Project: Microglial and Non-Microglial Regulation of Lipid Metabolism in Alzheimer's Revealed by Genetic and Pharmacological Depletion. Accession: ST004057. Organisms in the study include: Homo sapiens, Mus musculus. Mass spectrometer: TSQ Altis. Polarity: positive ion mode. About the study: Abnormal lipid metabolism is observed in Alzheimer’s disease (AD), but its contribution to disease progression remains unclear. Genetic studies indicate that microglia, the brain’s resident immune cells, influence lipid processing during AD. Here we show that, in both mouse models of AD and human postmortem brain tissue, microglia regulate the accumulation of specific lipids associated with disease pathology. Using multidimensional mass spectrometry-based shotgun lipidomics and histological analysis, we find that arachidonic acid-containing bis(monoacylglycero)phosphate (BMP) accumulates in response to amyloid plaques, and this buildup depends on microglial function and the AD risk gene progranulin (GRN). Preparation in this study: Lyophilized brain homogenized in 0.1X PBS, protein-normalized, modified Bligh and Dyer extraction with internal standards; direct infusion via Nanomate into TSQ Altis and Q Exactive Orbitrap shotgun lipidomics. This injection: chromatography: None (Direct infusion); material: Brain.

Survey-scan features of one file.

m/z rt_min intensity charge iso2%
904.5 5.34 3.8e5 - -
873.2 5.34 3.7e5 - -
964.8 5.34 3.7e5 - -
608.3 5.34 3.3e5 - -
962.4 5.34 3.2e5 1 -
991.1 5.34 3.1e5 - -
719.0 5.34 2.8e5 - -
633.0 5.35 3.7e5 - -
934.3 5.35 3.7e5 - -
649.3 5.35 3.2e5 - -
684.1 5.35 3.2e5 - -
968.7 5.35 3.1e5 - -
960.2 5.35 2.8e5 - -
911.9 5.35 2.8e5 - -
976.0 5.35 2.7e5 - -
643.0 5.35 2.6e5 - -
838.1 5.36 3.4e5 - -
880.6 5.36 3.3e5 - -
627.1 5.36 3.2e5 - -
620.6 5.36 2.5e5 - -
714.4 5.38 3.4e5 - -
925.7 5.38 3.3e5 - -
689.8 5.38 3.2e5 - -
629.1 5.38 3.1e5 - -
884.3 5.38 2.8e5 - -
896.8 5.38 2.5e5 - -
862.0 5.38 2.2e5 - -
882.5 5.39 3.8e5 - -
639.3 5.39 3.6e5 - -
706.2 5.39 3.5e5 - -
969.7 5.39 3.4e5 - -
790.9 5.39 3.1e5 - -
615.4 5.39 2.9e5 - -
962.0 5.39 2.8e5 - -
749.8 5.39 2.7e5 - -
645.9 5.40 3.2e5 - -
673.9 5.40 3.1e5 - -
910.7 5.40 2.7e5 - -
760.1 5.42 3.4e5 - -
710.6 5.43 3.6e5 - -
